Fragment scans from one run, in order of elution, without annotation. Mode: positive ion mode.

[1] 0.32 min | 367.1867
m/z  RelativeIntensity
127.038  28
130.092  34
148.044  20
157.009  23
160.076  315
161.078  37
185.044  90
203.052  216
205.135  25
215.023  35
234.988  36
268.121  22
307.001  23
322.122  92
364.003  27
365.012  34
365.106  999
367.185  638

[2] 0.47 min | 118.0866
m/z  RelativeIntensity
96.515  83
118.086  999

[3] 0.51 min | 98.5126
m/z  RelativeIntensity
97.515  116
98.513  999
99.013  183

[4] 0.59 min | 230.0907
m/z  RelativeIntensity
97.883  138
117.072  118
120.950  98
131.046  84
142.088  77
142.964  77
159.039  111
160.046  77
172.056  81
175.040  999
177.982  114
187.039  505
187.079  249
200.969  84
201.059  145
201.093  81
202.887  94
230.089  592

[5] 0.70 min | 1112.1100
m/z  RelativeIntensity
148.075  108
160.077  286
161.083  21
191.118  999
192.126  184
261.178  24
657.178  24
735.619  22
915.347  21
1011.965  35
1031.926  22
1110.351  33

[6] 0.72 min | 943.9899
m/z  RelativeIntensity
278.979  103
293.120  62
300.927  56
309.089  53
319.911  59
324.884  44
399.075  56
452.809  50
477.779  41
506.600  56
551.069  75
574.883  56
726.641  66
802.741  50
810.170  78
849.586  50
940.959  87
943.993  999

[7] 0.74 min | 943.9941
m/z  RelativeIntensity
170.969  79
419.118  83
442.988  162
453.913  67
478.987  96
565.775  50
596.787  104
707.046  62
742.931  54
776.225  58
791.023  100
802.929  58
810.609  112
823.757  83
885.633  67
902.016  67
922.042  71
943.991  999

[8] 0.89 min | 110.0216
m/z  RelativeIntensity
87.005  999
88.007  136
96.011  855
98.016  111
99.014  111
99.945  111
106.016  132
110.021  115

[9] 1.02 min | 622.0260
m/z  RelativeIntensity
183.177  30
208.963  27
245.942  40
250.916  44
269.945  30
287.947  34
318.850  34
331.952  114
351.956  50
374.027  26
395.976  31
412.938  45
413.970  45
477.983  53
521.007  29
540.004  134
558.017  27
622.029  999

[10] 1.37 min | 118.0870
m/z  RelativeIntensity
118.065  259
118.087  999
118.127  100

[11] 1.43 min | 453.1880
m/z  RelativeIntensity
109.024  73
143.067  69
160.077  483
161.077  202
177.060  79
183.091  89
202.087  109
226.090  79
234.989  99
278.967  93
325.005  73
369.216  89
387.190  73
390.116  103
444.220  106
451.134  73
451.256  112
453.192  999

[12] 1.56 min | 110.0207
m/z  RelativeIntensity
86.009  178
86.977  78
87.004  999
90.011  110
92.036  96
95.005  50
96.010  846
99.016  192
99.952  78
105.013  103
108.011  85

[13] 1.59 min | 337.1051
m/z  RelativeIntensity
105.035  69
107.045  74
149.059  74
177.054  48
189.018  69
199.045  71
212.059  74
216.017  61
245.025  54
293.010  61
295.325  69
312.106  82
314.893  71
335.166  69
337.105  999

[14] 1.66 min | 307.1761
m/z  RelativeIntensity
105.029  82
146.035  103
146.938  96
163.044  100
167.027  64
177.057  999
181.985  110
185.131  110
204.099  75
207.141  82
236.934  75
270.954  107
276.888  96
282.974  75
287.982  92
295.078  110
300.989  110
307.173  526

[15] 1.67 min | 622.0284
m/z  RelativeIntensity
176.053  39
207.072  40
212.917  59
219.062  45
243.942  53
245.937  65
247.938  51
265.940  42
330.922  40
351.131  42
351.961  58
373.969  47
393.977  38
475.982  44
477.997  59
540.004  144
558.015  42
622.026  999

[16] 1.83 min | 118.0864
m/z  RelativeIntensity
96.514  100
118.087  999

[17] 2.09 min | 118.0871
m/z  RelativeIntensity
117.964  108
118.050  108
118.086  999
118.154  58

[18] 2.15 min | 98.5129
m/z  RelativeIntensity
78.000  382
88.019  191
96.008  999
97.008  348

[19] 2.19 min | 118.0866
m/z  RelativeIntensity
76.935  61
118.087  999

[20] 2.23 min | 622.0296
m/z  RelativeIntensity
77.904  61
125.992  63
130.126  65
169.970  68
209.074  75
228.912  75
267.946  80
288.953  66
288.993  60
309.953  65
320.119  78
393.975  81
397.086  61
414.976  118
428.111  65
476.004  55
540.004  136
622.028  999

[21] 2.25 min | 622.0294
m/z  RelativeIntensity
247.934  28
288.929  50
313.057  41
319.991  34
343.052  32
346.124  28
393.971  38
413.974  30
435.992  39
455.991  29
463.127  28
477.993  40
479.995  39
540.004  147
547.913  31
558.028  35
577.161  33
622.028  999

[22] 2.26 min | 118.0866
m/z  RelativeIntensity
103.017  74
118.087  999

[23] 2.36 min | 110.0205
m/z  RelativeIntensity
78.000  122
86.008  131
86.986  131
87.004  783
88.009  131
95.010  66
96.010  999
97.010  108
99.015  127
99.932  169
105.014  150
105.083  122
107.032  113
108.020  122
108.086  122

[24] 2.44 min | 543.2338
m/z  RelativeIntensity
134.067  34
147.023  37
160.076  70
175.076  40
175.154  33
177.055  75
178.060  59
207.067  45
217.174  33
219.016  41
271.103  48
336.122  39
444.972  44
498.503  170
507.496  124
509.990  46
541.228  39
543.233  999

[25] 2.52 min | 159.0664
m/z  RelativeIntensity
97.968  45
106.995  246
107.996  67
113.042  89
114.974  57
117.052  96
125.001  67
139.956  51
146.960  89
159.067  999

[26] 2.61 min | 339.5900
m/z  RelativeIntensity
85.031  94
97.085  104
127.034  121
147.044  104
147.068  90
148.050  111
153.021  201
156.051  141
176.990  97
180.072  94
203.019  104
273.077  999
274.082  235
306.132  144
310.066  117
311.088  94
328.084  305
329.078  124

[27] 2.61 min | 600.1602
m/z  RelativeIntensity
127.042  120
129.056  274
147.065  256
153.019  164
273.076  999
274.083  110
301.057  122
326.007  93
329.031  128
347.048  365
365.052  240
419.132  164
435.127  201
446.107  739
447.121  114
473.081  95
483.109  227
600.162  583

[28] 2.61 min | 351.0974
m/z  RelativeIntensity
112.991  41
124.991  66
127.008  49
147.046  139
153.019  379
203.023  106
219.020  103
237.030  163
273.023  76
273.078  507
274.076  115
310.071  122
319.078  467
328.083  999
329.085  51
330.094  54
331.272  41
347.043  81

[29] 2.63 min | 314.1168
m/z  RelativeIntensity
112.981  59
116.000  76
130.945  62
149.062  999
150.062  171
155.028  53
159.119  62
177.060  59
185.054  95
222.933  87
225.906  56
229.079  67
248.903  84
253.111  59
256.042  107
277.213  59
278.227  53
294.937  67

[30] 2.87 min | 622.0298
m/z  RelativeIntensity
125.992  68
190.962  30
205.045  32
212.911  42
219.104  83
228.973  44
245.942  33
289.948  48
317.065  75
337.103  44
339.117  30
341.152  43
395.967  32
435.979  37
477.989  45
540.001  121
558.029  54
622.027  999

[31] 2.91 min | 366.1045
m/z  RelativeIntensity
85.030  155
129.052  239
153.021  434
177.057  189
179.040  80
192.009  71
210.021  93
237.027  106
253.062  108
303.086  556
304.084  68
325.075  394
333.096  84
334.081  642
343.052  99
343.086  999
344.023  105
359.041  150

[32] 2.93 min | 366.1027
m/z  RelativeIntensity
85.026  192
153.023  232
177.053  154
189.049  107
201.008  116
261.055  142
301.071  148
303.090  206
304.089  105
324.083  122
325.076  320
329.095  154
334.085  299
343.038  107
343.089  999
344.022  119
352.098  168
359.037  209

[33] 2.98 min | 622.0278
m/z  RelativeIntensity
127.040  55
147.081  43
157.040  52
167.072  42
241.949  36
243.941  39
252.208  35
268.983  49
302.051  60
311.185  35
317.069  737
318.064  59
329.957  36
475.993  95
540.012  52
544.134  35
558.021  41
622.029  999

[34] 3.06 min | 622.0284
m/z  RelativeIntensity
109.029  53
127.038  45
208.077  36
289.943  61
317.066  218
318.087  48
331.953  50
333.149  36
337.108  49
349.966  37
355.006  39
456.730  41
477.997  53
478.987  36
491.093  45
540.002  66
558.018  49
622.028  999

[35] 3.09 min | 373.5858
m/z  RelativeIntensity
147.044  167
153.019  519
154.022  115
178.999  64
201.004  74
203.026  81
213.006  86
219.022  65
261.030  65
273.077  999
274.078  112
281.004  67
303.060  65
311.050  141
319.081  119
353.052  100
365.072  257
371.063  72

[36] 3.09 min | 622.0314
m/z  RelativeIntensity
127.041  47
177.053  41
212.920  47
232.923  63
234.922  39
241.988  35
243.172  40
243.939  48
247.932  37
309.961  44
311.953  54
317.062  71
331.976  41
351.964  47
475.995  38
477.991  77
540.017  102
622.030  999

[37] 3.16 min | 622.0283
m/z  RelativeIntensity
127.037  41
160.049  41
164.931  36
170.957  32
195.971  32
245.938  109
287.953  37
290.925  47
309.956  43
317.064  129
325.116  44
337.049  34
373.958  33
477.999  65
543.631  32
552.075  33
558.000  33
622.028  999

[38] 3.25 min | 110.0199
m/z  RelativeIntensity
77.999  290
86.988  239
87.004  999
95.014  239
96.009  743
99.002  111
99.013  196
105.015  811

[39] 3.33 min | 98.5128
m/z  RelativeIntensity
87.006  562
95.014  999
96.010  687

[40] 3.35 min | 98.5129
m/z  RelativeIntensity
87.006  192
95.512  134
96.004  138
96.504  113
98.514  999

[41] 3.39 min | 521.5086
m/z  RelativeIntensity
97.064  120
121.029  129
139.107  116
145.033  254
177.058  999
315.069  116
321.090  152
333.044  125
394.130  129
446.015  156
466.202  143
490.162  134
497.216  156
498.492  214
498.682  147
501.403  165
507.509  232
509.984  120

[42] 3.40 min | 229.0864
m/z  RelativeIntensity
93.072  44
128.952  39
141.961  52
147.045  35
159.969  47
173.060  62
175.038  211
175.904  37
186.956  67
188.043  72
197.028  40
200.055  54
201.012  56
201.032  59
201.059  94
201.087  40
217.929  44
229.089  999

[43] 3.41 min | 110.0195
m/z  RelativeIntensity
87.005  999
88.953  116
95.008  141
96.010  747
97.014  177
99.013  424
99.945  66
105.016  247

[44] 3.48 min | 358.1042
m/z  RelativeIntensity
112.991  70
153.021  221
155.006  73
158.997  92
161.015  143
161.058  150
163.076  141
179.023  90
181.000  80
195.032  85
219.021  158
238.027  104
245.032  78
287.090  999
289.071  85
299.103  92
326.087  238
335.091  599

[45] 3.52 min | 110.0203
m/z  RelativeIntensity
77.000  210
77.991  166
86.977  240
87.004  783
95.013  333
96.010  999
97.032  154
98.017  265
99.007  327
108.007  160
110.023  228

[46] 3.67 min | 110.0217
m/z  RelativeIntensity
87.005  954
96.011  999
97.011  111
99.012  308
105.014  116

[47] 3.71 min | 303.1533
m/z  RelativeIntensity
113.060  44
167.145  37
169.096  48
188.064  52
197.952  42
205.088  55
219.112  33
228.974  59
234.095  44
251.267  37
256.110  64
261.045  40
280.986  40
288.125  52
288.151  61
288.210  55
294.145  125
303.155  999

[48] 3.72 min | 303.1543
m/z  RelativeIntensity
99.057  42
167.019  48
170.052  42
187.026  41
191.828  41
193.123  42
194.912  47
197.075  41
215.098  44
228.034  48
262.137  50
280.147  41
283.110  51
285.067  47
285.155  44
288.145  54
294.155  89
303.155  999

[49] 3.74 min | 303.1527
m/z  RelativeIntensity
169.042  30
186.070  27
191.079  28
195.093  26
198.068  28
199.094  27
220.084  28
231.098  25
239.949  28
243.016  27
248.825  26
250.107  62
260.834  26
261.023  25
264.891  30
265.106  65
288.145  101
303.153  999

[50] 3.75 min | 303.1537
m/z  RelativeIntensity
113.061  105
142.035  41
177.063  59
181.092  68
189.080  57
197.067  39
197.251  103
235.141  65
238.097  41
239.163  50
256.105  50
265.108  68
273.209  46
283.159  63
285.083  57
288.145  98
294.146  201
303.151  999

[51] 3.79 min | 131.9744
m/z  RelativeIntensity
87.047  95
88.954  121
89.058  110
90.947  66
97.011  129
99.015  419
100.029  125
109.021  224
111.021  312
112.021  242
113.964  617
116.972  103
118.015  73
118.037  118
120.026  287
121.021  121
122.019  84
131.974  999

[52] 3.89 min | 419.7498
m/z  RelativeIntensity
195.044  93
241.150  118
254.164  93
273.167  107
313.213  121
346.217  332
346.716  166
371.204  183
371.714  90
376.662  83
381.119  90
391.056  131
391.203  97
395.098  93
396.236  93
405.751  349
406.258  111
419.751  999

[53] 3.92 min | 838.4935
m/z  RelativeIntensity
143.048  43
143.119  52
192.150  40
205.099  80
262.092  39
342.176  77
417.129  56
457.182  49
541.315  45
587.320  69
611.319  41
681.404  63
707.413  47
725.410  44
793.477  65
810.490  65
836.041  49
838.491  999

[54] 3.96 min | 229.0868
m/z  RelativeIntensity
131.045  104
142.044  63
147.049  70
149.062  57
155.079  65
163.850  81
165.065  60
166.083  57
174.062  57
175.041  433
183.047  130
185.962  55
187.041  216
187.888  65
187.957  89
188.039  97
214.056  78
229.088  999

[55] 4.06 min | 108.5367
m/z  RelativeIntensity
87.016  113
96.011  166
98.513  999
98.545  53

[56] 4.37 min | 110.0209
m/z  RelativeIntensity
87.003  999
87.105  674
96.010  749
97.953  575
99.015  824

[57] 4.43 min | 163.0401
m/z  RelativeIntensity
111.115  92
120.956  88
144.994  123
152.083  131
163.039  999

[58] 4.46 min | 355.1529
m/z  RelativeIntensity
86.097  30
87.098  7
90.978  5
120.081  8
220.938  9
288.924  26
349.063  18
350.069  7
353.080  14
353.130  11
353.166  15
353.230  263
355.152  999

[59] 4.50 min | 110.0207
m/z  RelativeIntensity
87.005  635
93.986  279
95.013  225
96.010  999
97.913  186
104.017  232
108.018  294

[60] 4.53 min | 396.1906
m/z  RelativeIntensity
126.058  41
171.089  47
189.040  45
225.097  51
236.937  44
264.102  43
288.133  41
297.168  54
306.155  112
322.170  55
347.682  44
365.079  63
372.110  47
378.684  80
382.197  122
387.191  51
387.683  78
396.193  999

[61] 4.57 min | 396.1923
m/z  RelativeIntensity
147.886  42
218.085  32
224.096  32
247.111  30
306.145  34
317.137  36
322.054  34
331.675  43
339.159  54
351.171  36
351.987  34
373.188  36
374.684  30
382.196  110
382.700  68
383.200  44
387.686  91
396.193  999

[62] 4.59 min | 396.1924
m/z  RelativeIntensity
188.953  56
206.074  108
231.057  71
243.024  74
244.119  87
268.144  93
275.115  87
288.940  56
295.076  74
328.872  74
329.976  71
332.902  84
334.901  62
339.163  59
349.055  77
373.191  90
382.193  105
396.190  999

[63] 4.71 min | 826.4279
m/z  RelativeIntensity
127.040  108
159.092  260
171.092  111
217.140  108
256.147  316
284.138  509
300.187  123
327.122  141
365.179  126
415.177  163
599.307  123
614.234  119
670.347  212
718.981  123
727.369  275
780.457  123
802.422  134
826.426  999

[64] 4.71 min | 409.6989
m/z  RelativeIntensity
130.066  269
181.069  35
183.046  39
193.032  34
228.946  35
319.153  49
324.651  34
337.131  45
338.174  42
343.158  41
345.166  49
352.161  35
360.176  37
392.696  59
403.151  36
406.992  35
407.979  36
409.699  999

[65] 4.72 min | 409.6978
m/z  RelativeIntensity
130.066  257
170.061  41
194.137  41
230.116  51
243.068  41
282.117  39
299.058  38
321.207  45
336.181  47
337.139  53
339.659  38
345.165  81
367.187  98
372.077  41
395.719  71
396.206  44
397.212  42
409.699  999

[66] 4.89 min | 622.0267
m/z  RelativeIntensity
133.967  42
170.967  43
226.945  40
268.986  40
272.937  43
287.952  39
310.010  51
337.106  46
338.117  42
352.979  42
387.841  42
393.941  48
413.982  76
431.983  40
477.976  82
540.011  168
605.022  57
622.029  999

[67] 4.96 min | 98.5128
m/z  RelativeIntensity
83.083  64
86.008  83
87.006  543
96.009  999

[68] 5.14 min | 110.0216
m/z  RelativeIntensity
86.006  272
87.006  595
95.010  198
96.011  999
99.003  125
100.009  228
108.018  279

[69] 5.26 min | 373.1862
m/z  RelativeIntensity
111.044  275
130.053  100
147.072  129
169.013  252
169.092  86
187.098  781
197.010  103
198.006  89
233.076  92
265.043  115
316.060  94
317.080  132
327.053  401
330.037  175
342.075  152
345.061  833
346.063  192
373.190  999

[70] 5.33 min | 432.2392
m/z  RelativeIntensity
99.045  144
104.060  134
105.070  999
111.045  191
121.065  506
129.056  101
139.038  111
147.065  268
222.971  131
267.128  872
281.111  111
339.210  107
387.127  198
387.178  697
388.188  446
389.195  178
421.182  114
432.237  979

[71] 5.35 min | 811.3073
m/z  RelativeIntensity
259.024  28
277.947  28
395.069  22
403.155  25
405.027  23
409.157  33
425.138  999
425.726  26
426.085  63
426.146  324
427.141  101
428.145  27
512.833  28
544.657  22
559.133  20
597.732  37
600.881  20
794.003  21

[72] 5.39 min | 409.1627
m/z  RelativeIntensity
168.881  74
226.966  44
270.975  37
272.929  53
272.972  44
278.884  37
285.105  56
297.011  107
297.997  44
326.047  79
339.025  56
340.919  37
349.055  56
384.926  44
396.455  37
404.166  74
407.312  46
409.166  999

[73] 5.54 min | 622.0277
m/z  RelativeIntensity
125.992  32
206.968  31
245.941  54
246.924  37
247.152  76
247.927  26
269.934  35
291.954  25
327.980  44
331.923  26
340.925  25
368.963  30
393.972  41
457.981  42
540.007  104
558.537  48
572.814  32
622.033  999

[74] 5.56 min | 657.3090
m/z  RelativeIntensity
90.968  39
187.097  35
227.088  56
245.141  56
247.017  34
267.127  50
285.087  35
312.863  34
322.899  35
331.141  37
350.907  36
413.170  130
414.171  60
453.215  81
613.776  37
651.761  37
654.364  51
657.309  999

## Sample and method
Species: Citrus sinensis
Mass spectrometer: maXis 4G
Preparation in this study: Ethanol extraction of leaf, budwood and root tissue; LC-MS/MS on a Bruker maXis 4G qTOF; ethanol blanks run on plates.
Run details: setting: orchard grove; extract: ethanol; disease rating: 4; material: Budwood; strain: Ruby Red scion; health: Sick; genotype: rootstock 897 (Cleo x Flying Dragon Trifoliate)
Study: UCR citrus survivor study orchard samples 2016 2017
